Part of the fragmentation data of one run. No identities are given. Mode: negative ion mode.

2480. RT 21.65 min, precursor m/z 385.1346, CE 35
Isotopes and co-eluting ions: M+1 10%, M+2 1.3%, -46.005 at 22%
{"peaks": {"339.2151": 0.09,"340.2027": 1.00}}

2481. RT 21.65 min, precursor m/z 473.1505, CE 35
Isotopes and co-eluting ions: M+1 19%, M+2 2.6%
{"peaks": {"133.0617": 0.42,"297.3231": 0.14,"310.9617": 0.36,"331.9410": 0.17,"341.1429": 0.29,"383.1108": 0.35,"386.1141": 0.26,"387.1682": 0.98,"419.1747": 0.17,"427.1248": 1.00,"439.3953": 0.16,"441.2831": 0.16,"453.3936": 0.46,"455.1830": 0.33}}

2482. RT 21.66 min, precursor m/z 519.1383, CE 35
{"peaks": {"179.0043": 0.09,"236.9013": 0.08,"261.1490": 0.08,"379.8386": 0.20,"387.1012": 0.06,"421.1921": 0.04,"435.0798": 0.12,"475.2167": 1.00}}

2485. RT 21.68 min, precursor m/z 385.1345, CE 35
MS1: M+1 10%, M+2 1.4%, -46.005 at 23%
{"peaks": {"339.2726": 0.11,"340.1837": 1.00}}

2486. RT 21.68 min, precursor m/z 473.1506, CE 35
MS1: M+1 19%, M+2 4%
{"peaks": {"133.0644": 0.42,"209.0317": 0.36,"332.7644": 0.27,"341.1651": 0.13,"342.7798": 0.26,"383.3287": 0.64,"387.2110": 0.52,"388.9706": 0.25,"409.2518": 0.12,"426.9529": 0.85,"428.1190": 0.21,"429.4236": 0.23,"453.2741": 0.31,"455.2486": 1.00}}

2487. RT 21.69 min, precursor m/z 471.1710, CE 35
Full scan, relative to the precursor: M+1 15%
{"peaks": {"207.1876": 0.03,"311.1784": 0.05,"335.0878": 0.04,"339.2548": 0.25,"341.3193": 0.33,"349.1492": 0.04,"384.9101": 0.24,"387.1396": 0.66,"424.8844": 1.00,"427.6532": 0.13,"453.0525": 0.04}}

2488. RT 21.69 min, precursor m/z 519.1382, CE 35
{"peaks": {"220.7454": 0.36,"309.0544": 0.21,"340.9643": 0.49,"353.3086": 0.25,"381.2777": 0.16,"389.3804": 0.20,"421.1848": 0.58,"423.1501": 0.31,"457.0518": 0.26,"458.9280": 0.21,"473.0202": 0.50,"475.2855": 0.48,"488.9412": 0.43,"501.2164": 1.00}}

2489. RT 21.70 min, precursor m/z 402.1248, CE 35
{"peaks": {"146.9358": 0.14,"169.0268": 0.41,"197.2154": 0.09,"228.9014": 0.24,"259.2849": 0.09,"268.9310": 0.43,"287.2057": 0.11,"305.3587": 0.22,"342.9121": 0.12,"344.9564": 0.28,"357.1826": 0.83,"361.2287": 0.11,"376.2314": 0.13,"385.2878": 1.00}}

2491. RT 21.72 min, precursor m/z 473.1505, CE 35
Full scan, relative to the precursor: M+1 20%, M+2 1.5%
{"peaks": {"133.0563": 0.37,"149.0105": 0.10,"225.1037": 0.27,"265.1241": 0.09,"339.1101": 0.30,"340.0732": 0.42,"341.2156": 0.87,"371.1696": 0.09,"387.0717": 0.51,"389.1826": 0.10,"427.0491": 1.00,"429.5036": 0.21,"453.0626": 0.43,"455.3513": 0.55}}

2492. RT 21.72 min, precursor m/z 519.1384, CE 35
{"peaks": {"236.8033": 0.14,"260.1044": 0.49,"311.0115": 0.14,"332.9753": 0.51,"348.9475": 0.17,"357.2546": 0.21,"383.1964": 0.29,"420.8155": 0.16,"430.8669": 1.00,"455.3074": 0.20,"475.4114": 0.61,"501.1064": 0.60}}

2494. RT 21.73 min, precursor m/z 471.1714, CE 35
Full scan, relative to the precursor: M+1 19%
{"peaks": {"219.0968": 0.06,"251.0931": 0.18,"263.1718": 0.06,"337.2940": 0.07,"339.2351": 0.24,"341.2557": 0.11,"385.2200": 0.24,"387.1201": 0.82,"425.0029": 1.00,"427.1363": 0.05,"453.0279": 0.04}}

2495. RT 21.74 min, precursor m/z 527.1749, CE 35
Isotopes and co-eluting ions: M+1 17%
{"peaks": {"186.9758": 0.27,"321.1798": 0.04,"339.1862": 0.06,"341.4072": 0.10,"376.0974": 0.05,"392.8200": 0.12,"393.7348": 0.17,"395.2220": 0.47,"435.4186": 0.13,"467.2629": 1.00,"481.3134": 0.07,"483.2136": 0.80,"505.2238": 0.05,"509.4349": 0.11}}

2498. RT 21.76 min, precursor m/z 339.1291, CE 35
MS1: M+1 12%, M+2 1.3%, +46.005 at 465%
{"peaks": {"161.0593": 0.07,"207.0945": 1.00,"208.1324": 0.37}}

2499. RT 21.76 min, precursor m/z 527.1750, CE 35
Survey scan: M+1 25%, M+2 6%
{"peaks": {"187.0487": 0.03,"201.1376": 0.03,"215.1958": 0.08,"346.9834": 0.10,"376.3199": 0.04,"394.0421": 0.05,"395.1287": 0.63,"435.4537": 0.05,"465.1362": 0.12,"467.2195": 1.00,"481.0731": 0.08,"483.2144": 0.94,"509.0875": 0.10}}

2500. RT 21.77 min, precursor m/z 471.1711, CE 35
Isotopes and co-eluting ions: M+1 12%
{"peaks": {"262.9794": 0.09,"339.2505": 0.14,"341.2314": 0.24,"385.1101": 0.13,"387.1742": 0.61,"424.9882": 1.00,"427.1957": 0.05}}

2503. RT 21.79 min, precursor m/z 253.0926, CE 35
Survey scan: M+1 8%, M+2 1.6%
{"peaks": {"207.0142": 1.00}}

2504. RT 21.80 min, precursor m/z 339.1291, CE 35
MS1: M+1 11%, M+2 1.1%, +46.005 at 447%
{"peaks": {"161.0121": 0.08,"207.0942": 1.00,"208.1079": 0.55}}

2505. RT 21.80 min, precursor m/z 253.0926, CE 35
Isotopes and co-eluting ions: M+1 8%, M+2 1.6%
{"peaks": {"166.0089": 0.12,"207.9582": 1.00,"210.0362": 0.62,"221.7314": 0.57}}

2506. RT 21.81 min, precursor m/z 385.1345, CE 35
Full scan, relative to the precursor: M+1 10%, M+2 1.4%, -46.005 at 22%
{"peaks": {"153.0486": 0.09,"197.0577": 0.04,"225.0888": 0.12,"267.1136": 0.05,"339.1819": 0.09,"340.3008": 0.48,"341.1698": 1.00}}

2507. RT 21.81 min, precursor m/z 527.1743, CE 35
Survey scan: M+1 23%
{"peaks": {"184.9128": 0.12,"187.2070": 0.05,"244.0955": 0.08,"339.3097": 0.09,"341.2819": 0.07,"393.0601": 0.05,"394.2177": 0.21,"395.2072": 0.33,"396.2241": 0.08,"435.3511": 0.12,"467.2509": 0.70,"480.9223": 0.08,"483.0864": 1.00,"509.0499": 0.18}}

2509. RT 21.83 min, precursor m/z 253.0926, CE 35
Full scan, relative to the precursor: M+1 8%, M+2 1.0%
{"peaks": {"207.1553": 1.00}}

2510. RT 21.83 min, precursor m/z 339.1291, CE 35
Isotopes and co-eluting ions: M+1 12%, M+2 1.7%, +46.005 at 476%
{"peaks": {"160.9649": 0.08,"162.1082": 0.04,"207.1022": 1.00,"208.0284": 0.47}}

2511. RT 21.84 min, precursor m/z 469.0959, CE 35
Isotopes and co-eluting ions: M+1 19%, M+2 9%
{"peaks": {"339.2356": 0.41,"382.9471": 0.03,"385.0098": 1.00,"395.4172": 0.04,"422.9072": 0.98}}

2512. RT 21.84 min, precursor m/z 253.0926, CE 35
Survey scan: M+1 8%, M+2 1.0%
{"peaks": {"88.0213": 0.14,"152.0577": 0.07,"164.1317": 0.07,"200.9060": 0.11,"208.0809": 1.00}}

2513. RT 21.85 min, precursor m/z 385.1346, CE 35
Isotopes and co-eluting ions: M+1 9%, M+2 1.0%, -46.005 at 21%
{"peaks": {"152.9885": 0.18,"197.0269": 0.08,"225.0704": 0.25,"267.0974": 0.09,"339.2265": 0.05,"341.1392": 1.00}}

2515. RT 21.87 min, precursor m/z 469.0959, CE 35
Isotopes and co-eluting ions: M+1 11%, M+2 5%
{"peaks": {"339.1297": 0.22,"385.0687": 0.82,"422.9910": 1.00,"425.1774": 0.04}}

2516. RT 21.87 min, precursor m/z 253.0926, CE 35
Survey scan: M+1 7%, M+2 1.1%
{"peaks": {"168.2747": 0.93,"207.2054": 1.00,"225.9379": 0.30}}

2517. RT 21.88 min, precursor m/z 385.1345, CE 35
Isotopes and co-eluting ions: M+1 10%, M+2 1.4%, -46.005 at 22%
{"peaks": {"153.0780": 0.15,"196.9920": 0.05,"224.9836": 0.16,"267.0213": 0.08,"339.2946": 0.06,"340.3759": 0.16,"341.1788": 1.00}}

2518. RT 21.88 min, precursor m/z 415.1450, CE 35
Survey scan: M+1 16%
{"peaks": {"339.1741": 0.37,"369.1921": 1.00,"371.1222": 0.05}}

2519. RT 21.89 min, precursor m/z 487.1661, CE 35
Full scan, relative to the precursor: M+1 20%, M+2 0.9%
{"peaks": {"148.1110": 0.26,"244.8602": 0.23,"333.9349": 0.33,"339.1735": 0.20,"340.1685": 0.21,"342.1471": 0.45,"362.1292": 0.45,"366.1559": 0.36,"392.0146": 1.00,"392.8913": 0.26,"398.3917": 0.25,"442.1836": 0.51,"469.1873": 0.69,"470.0404": 0.86}}

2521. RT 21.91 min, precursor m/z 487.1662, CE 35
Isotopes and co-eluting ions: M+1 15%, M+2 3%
{"peaks": {"147.0563": 0.83,"207.1571": 0.04,"325.0011": 0.08,"339.2365": 0.64,"341.3297": 0.07,"342.2998": 0.11,"392.3505": 0.14,"410.9858": 0.05,"427.0177": 0.07,"440.5223": 0.10,"443.5201": 0.09,"451.0591": 0.07,"466.8330": 0.06,"469.1031": 1.00}}

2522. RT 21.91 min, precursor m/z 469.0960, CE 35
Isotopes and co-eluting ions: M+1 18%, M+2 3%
{"peaks": {"339.2917": 0.39,"385.1029": 0.79,"395.2775": 0.03,"407.1983": 0.03,"423.0078": 1.00,"425.0159": 0.05,"451.2695": 0.04}}

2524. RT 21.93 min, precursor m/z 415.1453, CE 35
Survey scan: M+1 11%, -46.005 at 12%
{"peaks": {"295.9423": 0.03,"339.2232": 0.54,"369.2664": 1.00,"397.2230": 0.05}}

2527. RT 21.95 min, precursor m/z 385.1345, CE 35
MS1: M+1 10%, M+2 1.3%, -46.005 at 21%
{"peaks": {"339.1581": 1.00}}

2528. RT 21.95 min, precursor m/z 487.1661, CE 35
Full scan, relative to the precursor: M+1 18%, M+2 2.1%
{"peaks": {"146.9514": 1.00,"179.0598": 0.08,"295.2300": 0.11,"320.0070": 0.11,"339.0670": 0.29,"341.0188": 0.07,"343.1074": 0.06,"369.0592": 0.08,"394.2643": 0.08,"395.3945": 0.06,"397.2902": 0.08,"441.0733": 0.27,"443.3752": 0.06,"469.1510": 0.71}}

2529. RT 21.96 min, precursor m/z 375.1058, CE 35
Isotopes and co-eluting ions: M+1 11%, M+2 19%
{"peaks": {"339.1720": 1.00}}

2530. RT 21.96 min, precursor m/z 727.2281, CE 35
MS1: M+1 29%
{"peaks": {"225.0264": 0.03,"387.1805": 1.00}}

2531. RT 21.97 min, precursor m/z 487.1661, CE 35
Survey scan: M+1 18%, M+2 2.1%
{"peaks": {"147.0988": 0.16,"148.0661": 0.13,"159.8802": 0.08,"235.8896": 0.07,"294.0409": 0.13,"326.2086": 0.10,"333.9375": 0.10,"361.3329": 0.06,"362.2661": 0.20,"392.0503": 1.00,"442.0754": 0.08,"444.1890": 0.08,"461.0017": 0.10,"470.0798": 0.94}}

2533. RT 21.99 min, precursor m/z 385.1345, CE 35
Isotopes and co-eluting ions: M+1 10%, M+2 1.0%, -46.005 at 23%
{"peaks": {"339.1739": 1.00}}

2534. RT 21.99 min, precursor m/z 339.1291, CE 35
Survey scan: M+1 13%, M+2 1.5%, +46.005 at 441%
{"peaks": {"161.0622": 0.09,"207.0446": 1.00}}

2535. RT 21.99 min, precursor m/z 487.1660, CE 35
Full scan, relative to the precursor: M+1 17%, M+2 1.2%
{"peaks": {"147.0302": 0.65,"278.0414": 0.14,"339.2654": 0.13,"341.2861": 0.22,"342.3279": 0.11,"353.0356": 0.16,"371.3274": 0.08,"389.3429": 0.10,"392.1603": 0.09,"438.1315": 0.09,"441.0654": 0.34,"451.1158": 0.09,"468.1144": 0.12,"469.1613": 1.00}}

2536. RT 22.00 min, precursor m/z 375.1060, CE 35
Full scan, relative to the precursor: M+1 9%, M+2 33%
{"peaks": {"339.2326": 1.00}}

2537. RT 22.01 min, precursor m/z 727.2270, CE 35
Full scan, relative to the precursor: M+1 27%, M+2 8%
{"peaks": {"225.1728": 0.04,"387.0610": 1.00}}

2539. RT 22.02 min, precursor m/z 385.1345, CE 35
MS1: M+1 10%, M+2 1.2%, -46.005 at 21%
{"peaks": {"339.1840": 1.00}}

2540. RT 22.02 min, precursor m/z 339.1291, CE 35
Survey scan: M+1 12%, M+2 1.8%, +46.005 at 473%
{"peaks": {"161.0477": 0.08,"207.0862": 1.00,"293.2090": 0.03}}

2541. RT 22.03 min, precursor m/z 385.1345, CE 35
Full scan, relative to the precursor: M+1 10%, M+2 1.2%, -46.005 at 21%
{"peaks": {"339.2529": 0.09,"340.1758": 1.00}}

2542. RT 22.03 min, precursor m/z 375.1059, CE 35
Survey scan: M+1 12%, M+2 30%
{"peaks": {"339.1458": 1.00}}

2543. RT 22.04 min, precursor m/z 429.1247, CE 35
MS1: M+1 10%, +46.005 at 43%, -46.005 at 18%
{"peaks": {"297.0757": 0.08,"331.1183": 0.04,"339.2704": 0.71,"341.0741": 0.23,"383.2442": 1.00,"393.3172": 0.04,"410.4028": 0.04,"420.1677": 0.04}}

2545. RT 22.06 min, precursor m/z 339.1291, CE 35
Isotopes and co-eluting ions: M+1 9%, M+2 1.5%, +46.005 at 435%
{"peaks": {"161.0410": 0.07,"207.0617": 1.00}}

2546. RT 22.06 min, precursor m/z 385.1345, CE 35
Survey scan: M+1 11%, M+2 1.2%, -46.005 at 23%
{"peaks": {"339.2732": 0.12,"340.2363": 1.00}}

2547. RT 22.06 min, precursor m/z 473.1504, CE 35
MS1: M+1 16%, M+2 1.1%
{"peaks": {"132.8948": 0.11,"303.3445": 0.10,"326.7954": 0.09,"341.2693": 0.27,"357.3348": 0.11,"383.2531": 0.09,"389.0013": 0.13,"394.9947": 0.06,"401.2290": 0.07,"426.9915": 0.50,"428.3076": 0.10,"430.2649": 0.08,"453.2203": 0.18,"455.2207": 1.00}}

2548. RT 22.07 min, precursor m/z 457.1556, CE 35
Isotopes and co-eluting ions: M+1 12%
{"peaks": {"278.0018": 0.09,"295.0633": 0.08,"323.0465": 0.32,"339.3575": 0.21,"359.0585": 0.30,"365.4232": 0.21,"383.3746": 0.21,"399.1506": 0.20,"408.4045": 0.27,"411.0194": 1.00,"413.4407": 0.23,"415.2624": 0.21,"439.1456": 0.23,"448.0653": 0.22}}

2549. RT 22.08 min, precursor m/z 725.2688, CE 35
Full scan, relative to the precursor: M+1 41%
{"peaks": {"225.0612": 0.04,"387.1999": 1.00,"593.1465": 0.04,"680.9348": 0.07,"709.1505": 0.07}}

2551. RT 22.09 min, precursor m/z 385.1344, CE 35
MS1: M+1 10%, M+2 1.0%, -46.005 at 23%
{"peaks": {"339.1545": 0.09,"340.1778": 1.00}}

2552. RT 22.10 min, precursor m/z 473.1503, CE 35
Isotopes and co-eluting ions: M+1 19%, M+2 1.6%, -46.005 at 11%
{"peaks": {"147.0536": 0.10,"175.0201": 0.07,"241.1067": 0.09,"281.0332": 0.17,"319.2260": 0.17,"341.0359": 0.17,"385.3587": 0.12,"386.9871": 0.37,"389.4023": 0.30,"427.0872": 1.00,"428.8438": 0.12,"430.8292": 0.12,"453.2052": 0.36,"455.0990": 0.54}}

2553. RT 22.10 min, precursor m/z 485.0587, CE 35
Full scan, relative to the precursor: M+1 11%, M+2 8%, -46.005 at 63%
{"peaks": {"323.1735": 0.07,"339.1542": 0.16,"341.1206": 0.11,"351.0160": 0.06,"383.3291": 0.11,"392.0898": 0.05,"396.9653": 0.24,"420.9706": 0.05,"439.0685": 0.34,"439.8128": 0.14,"441.2469": 0.14,"454.2466": 0.14,"467.1513": 1.00,"467.8047": 0.08}}

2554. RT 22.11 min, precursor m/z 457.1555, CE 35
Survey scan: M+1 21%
{"peaks": {"323.1910": 0.09,"333.2471": 0.18,"339.2239": 0.22,"359.3438": 0.18,"373.2345": 0.09,"384.7276": 0.10,"392.1318": 0.09,"397.2374": 0.10,"410.8197": 1.00,"413.0501": 0.23,"415.0738": 0.26,"416.9928": 0.08,"419.2019": 0.20,"438.9602": 0.13}}

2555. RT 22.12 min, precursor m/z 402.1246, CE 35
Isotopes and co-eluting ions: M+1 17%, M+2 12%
{"peaks": {"225.1836": 0.08,"285.1174": 0.12,"304.1711": 0.09,"312.1793": 0.32,"314.0764": 0.09,"356.0505": 1.00,"357.0521": 0.22,"358.0373": 0.32,"372.1550": 0.07,"384.0629": 0.08}}

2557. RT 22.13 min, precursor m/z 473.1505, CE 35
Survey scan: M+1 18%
{"peaks": {"219.1227": 0.17,"251.0146": 0.16,"333.1152": 0.14,"341.2200": 0.17,"381.3241": 0.10,"387.2968": 0.62,"398.6938": 0.10,"399.7858": 0.10,"413.0344": 0.30,"425.1424": 0.15,"427.1522": 0.73,"428.9622": 0.46,"453.1258": 0.29,"455.1745": 1.00}}

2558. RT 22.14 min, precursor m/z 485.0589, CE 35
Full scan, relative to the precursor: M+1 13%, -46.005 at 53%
{"peaks": {"144.9786": 0.14,"309.2795": 0.06,"351.0920": 0.12,"363.9650": 0.15,"386.9978": 0.06,"392.3388": 0.10,"393.1902": 0.05,"396.4084": 0.16,"401.2073": 0.08,"421.1667": 0.06,"438.7375": 0.19,"439.3788": 0.16,"465.2511": 0.07,"467.2222": 1.00}}

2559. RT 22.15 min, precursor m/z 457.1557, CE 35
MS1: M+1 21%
{"peaks": {"169.8089": 0.26,"313.2548": 0.22,"322.8432": 0.18,"325.3383": 0.52,"339.3260": 0.81,"349.0347": 0.19,"353.7260": 0.21,"355.1905": 0.17,"373.1193": 0.32,"383.7386": 0.29,"390.6732": 0.34,"408.2690": 0.21,"411.1544": 1.00,"414.7907": 0.27}}

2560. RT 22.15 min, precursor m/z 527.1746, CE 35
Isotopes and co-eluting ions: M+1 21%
{"peaks": {"379.0964": 0.03,"393.1443": 0.07,"395.1738": 0.17,"467.1182": 1.00,"483.1680": 0.21,"483.7741": 0.04,"509.1816": 0.09}}

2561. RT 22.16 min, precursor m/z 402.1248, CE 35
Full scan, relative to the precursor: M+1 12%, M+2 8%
{"peaks": {"260.1821": 0.10,"267.9283": 0.03,"304.2697": 0.16,"317.9795": 0.03,"338.1161": 0.18,"340.0786": 0.07,"341.0714": 0.04,"343.1529": 0.08,"356.1098": 1.00,"357.9576": 0.28,"358.9688": 0.09,"373.7681": 0.10,"383.8241": 0.29}}

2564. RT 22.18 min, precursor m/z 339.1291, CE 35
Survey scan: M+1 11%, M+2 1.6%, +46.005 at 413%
{"peaks": {"161.0039": 0.08,"207.0894": 1.00,"208.0539": 0.41}}

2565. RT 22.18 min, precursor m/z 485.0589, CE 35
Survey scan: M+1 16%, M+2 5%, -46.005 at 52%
{"peaks": {"269.1783": 0.05,"322.1280": 0.06,"338.7846": 0.16,"340.9452": 0.13,"351.1535": 0.08,"369.1747": 0.07,"387.3814": 0.19,"392.1492": 0.20,"405.2915": 0.05,"424.8660": 0.11,"439.2137": 0.44,"440.7061": 0.05,"442.0811": 0.10,"467.1547": 1.00}}

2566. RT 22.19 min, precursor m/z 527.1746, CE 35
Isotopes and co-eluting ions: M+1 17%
{"peaks": {"185.1576": 0.05,"339.3640": 0.06,"341.3209": 0.04,"344.9384": 0.06,"393.1642": 0.05,"395.0696": 0.32,"429.3309": 0.05,"437.6859": 0.06,"467.2054": 1.00,"481.1079": 0.06,"483.1414": 0.64,"484.3873": 0.05,"509.2025": 0.07,"518.6716": 0.06}}

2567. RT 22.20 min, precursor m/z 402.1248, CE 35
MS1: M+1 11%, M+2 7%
{"peaks": {"304.0643": 0.08,"306.0551": 0.08,"355.9554": 1.00,"357.9772": 0.76,"384.1733": 0.20}}

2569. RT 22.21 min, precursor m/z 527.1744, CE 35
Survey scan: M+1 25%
{"peaks": {"187.0087": 0.15,"240.7415": 0.04,"334.8874": 0.23,"340.9022": 0.30,"362.9534": 0.07,"393.1121": 0.06,"394.0483": 0.04,"395.1358": 0.53,"438.8528": 0.04,"453.2693": 0.08,"467.1651": 1.00,"480.9630": 0.05,"483.0401": 0.80}}

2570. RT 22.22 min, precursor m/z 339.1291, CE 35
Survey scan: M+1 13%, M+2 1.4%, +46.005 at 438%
{"peaks": {"161.0743": 0.07,"207.0515": 1.00,"208.0351": 0.33}}

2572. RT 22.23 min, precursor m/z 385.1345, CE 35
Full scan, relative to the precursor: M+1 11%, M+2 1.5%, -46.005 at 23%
{"peaks": {"152.9438": 0.04,"225.0910": 0.07,"339.1810": 0.07,"340.3237": 0.26,"341.2677": 1.00}}

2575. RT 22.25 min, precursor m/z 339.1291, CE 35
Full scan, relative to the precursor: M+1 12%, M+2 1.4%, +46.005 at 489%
{"peaks": {"161.0324": 0.08,"207.0586": 1.00,"208.0586": 0.37}}

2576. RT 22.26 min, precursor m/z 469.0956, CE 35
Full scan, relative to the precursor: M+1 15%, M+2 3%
{"peaks": {"334.9562": 0.03,"339.2303": 0.28,"385.0033": 0.63,"422.8945": 1.00}}

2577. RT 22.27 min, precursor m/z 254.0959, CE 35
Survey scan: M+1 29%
{"peaks": {"167.9348": 0.06,"180.0379": 0.04,"199.1825": 0.03,"208.0997": 1.00,"210.0369": 0.26,"226.9167": 0.09,"235.9347": 0.25}}

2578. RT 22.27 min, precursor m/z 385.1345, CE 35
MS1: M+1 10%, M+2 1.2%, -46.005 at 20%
{"peaks": {"153.0651": 0.04,"225.0406": 0.05,"339.1925": 0.06,"340.1876": 0.09,"341.1617": 1.00}}

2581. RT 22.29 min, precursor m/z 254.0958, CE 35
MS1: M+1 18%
{"peaks": {"134.1536": 0.22,"166.0102": 0.11,"193.2111": 0.23,"199.1772": 0.19,"208.1727": 1.00,"211.9138": 0.45}}

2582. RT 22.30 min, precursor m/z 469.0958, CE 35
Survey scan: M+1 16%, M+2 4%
{"peaks": {"321.2148": 0.06,"328.9517": 0.06,"335.1667": 0.04,"337.1493": 0.03,"339.2722": 0.18,"385.0432": 0.80,"407.3047": 0.03,"422.9074": 1.00,"425.3133": 0.03,"451.2870": 0.06}}

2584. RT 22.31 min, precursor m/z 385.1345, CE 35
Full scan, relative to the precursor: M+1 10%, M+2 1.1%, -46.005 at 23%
{"peaks": {"152.9906": 0.04,"225.0777": 0.04,"339.2559": 0.07,"340.4211": 0.14,"341.1901": 1.00}}

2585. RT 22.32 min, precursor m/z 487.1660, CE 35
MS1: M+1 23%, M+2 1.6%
{"peaks": {"145.9935": 0.19,"305.0754": 0.12,"334.2449": 0.17,"340.3460": 0.36,"390.2317": 0.19,"392.2365": 0.74,"396.0403": 0.29,"404.0232": 0.13,"424.3071": 0.12,"428.0062": 0.12,"439.2336": 0.24,"442.2669": 0.69,"451.5122": 0.15,"470.4033": 1.00}}

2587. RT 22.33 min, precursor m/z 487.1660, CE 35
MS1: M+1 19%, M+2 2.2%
{"peaks": {"147.0452": 0.69,"339.1517": 0.61,"357.1640": 0.09,"383.0646": 0.19,"392.2686": 0.24,"394.7564": 0.30,"398.9014": 0.23,"401.0714": 0.16,"423.2496": 0.09,"441.0322": 0.63,"443.2490": 0.20,"451.0259": 0.31,"455.1190": 0.15,"469.1192": 1.00}}

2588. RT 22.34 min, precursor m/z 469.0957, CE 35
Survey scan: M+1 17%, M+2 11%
{"peaks": {"264.1200": 0.04,"321.0277": 0.08,"339.1901": 0.25,"385.2204": 0.72,"422.9156": 1.00,"425.1183": 0.12,"450.9717": 0.05}}

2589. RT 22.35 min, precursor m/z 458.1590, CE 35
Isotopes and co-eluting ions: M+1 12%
{"peaks": {"213.0124": 0.27,"218.9692": 0.31,"236.9641": 0.15,"287.9773": 0.20,"328.9217": 0.36,"355.0751": 0.10,"369.3831": 0.50,"378.9750": 0.14,"382.0632": 0.42,"412.2323": 0.19,"414.1519": 0.36,"436.7873": 0.32,"440.1015": 0.12,"441.1037": 1.00}}

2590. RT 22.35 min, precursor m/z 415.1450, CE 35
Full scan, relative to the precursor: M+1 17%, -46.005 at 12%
{"peaks": {"339.3149": 0.42,"368.6705": 0.05,"369.3205": 1.00,"381.4268": 0.03}}

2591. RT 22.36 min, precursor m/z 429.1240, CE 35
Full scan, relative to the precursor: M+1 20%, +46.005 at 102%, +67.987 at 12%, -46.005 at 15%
{"peaks": {"148.9608": 0.04,"167.0270": 0.19,"191.8305": 0.03,"297.2090": 0.10,"332.3273": 0.07,"339.1423": 0.33,"341.3605": 0.13,"383.1562": 1.00}}

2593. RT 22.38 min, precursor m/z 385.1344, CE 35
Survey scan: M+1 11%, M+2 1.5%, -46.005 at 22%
{"peaks": {"339.1729": 1.00}}

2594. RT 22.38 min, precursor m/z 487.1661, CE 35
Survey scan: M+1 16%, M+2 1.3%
{"peaks": {"146.9070": 0.74,"297.1694": 0.03,"339.3350": 0.29,"343.3090": 0.11,"353.2108": 0.04,"359.0837": 0.07,"389.4398": 0.10,"392.3076": 0.06,"441.0562": 0.21,"467.1261": 0.07,"468.2398": 0.20,"469.1763": 1.00}}

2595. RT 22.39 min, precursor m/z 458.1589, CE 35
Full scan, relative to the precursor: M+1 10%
{"peaks": {"162.8849": 0.45,"295.0690": 0.12,"340.1974": 0.69,"357.9414": 0.18,"371.1100": 0.27,"394.2853": 0.21,"397.0753": 0.07,"400.3097": 0.06,"412.0312": 1.00,"414.0502": 0.28}}

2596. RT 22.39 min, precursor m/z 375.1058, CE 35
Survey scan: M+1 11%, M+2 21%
{"peaks": {"331.1135": 0.06,"339.2610": 1.00}}

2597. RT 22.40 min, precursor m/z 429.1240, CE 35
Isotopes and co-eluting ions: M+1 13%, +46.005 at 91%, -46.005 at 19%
{"peaks": {"149.0806": 0.13,"167.0956": 0.03,"266.9292": 0.07,"295.1334": 0.03,"297.1472": 0.08,"331.8587": 0.11,"339.2621": 0.47,"341.2265": 0.10,"383.0949": 1.00,"384.8453": 0.09}}

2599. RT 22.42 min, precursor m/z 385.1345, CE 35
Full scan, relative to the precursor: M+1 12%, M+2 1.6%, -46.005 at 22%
{"peaks": {"339.1343": 1.00}}

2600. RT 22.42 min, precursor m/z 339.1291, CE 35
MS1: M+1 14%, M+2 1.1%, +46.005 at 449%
{"peaks": {"160.9860": 0.08,"207.0687": 1.00}}

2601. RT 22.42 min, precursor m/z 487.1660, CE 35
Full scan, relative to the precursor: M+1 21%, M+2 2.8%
{"peaks": {"145.0921": 0.21,"146.9947": 0.82,"316.0897": 0.12,"339.2351": 0.23,"341.1173": 0.08,"353.1732": 0.14,"392.0148": 0.18,"397.2296": 0.10,"403.1928": 0.09,"409.7660": 0.20,"440.7968": 0.19,"451.0847": 0.29,"468.7490": 0.48,"469.3537": 1.00}}

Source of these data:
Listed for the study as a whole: Petroselinum crispum, blank sample
MS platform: LTQ-FT (Thermo Fisher Scientific)
This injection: organism: Petroselinum crispum; treatment: cultivation shelf grown, 15N labeled; cultivar: Paramount; tissue: shoot
Dataset: LC-MS analysis of parsley
Accession: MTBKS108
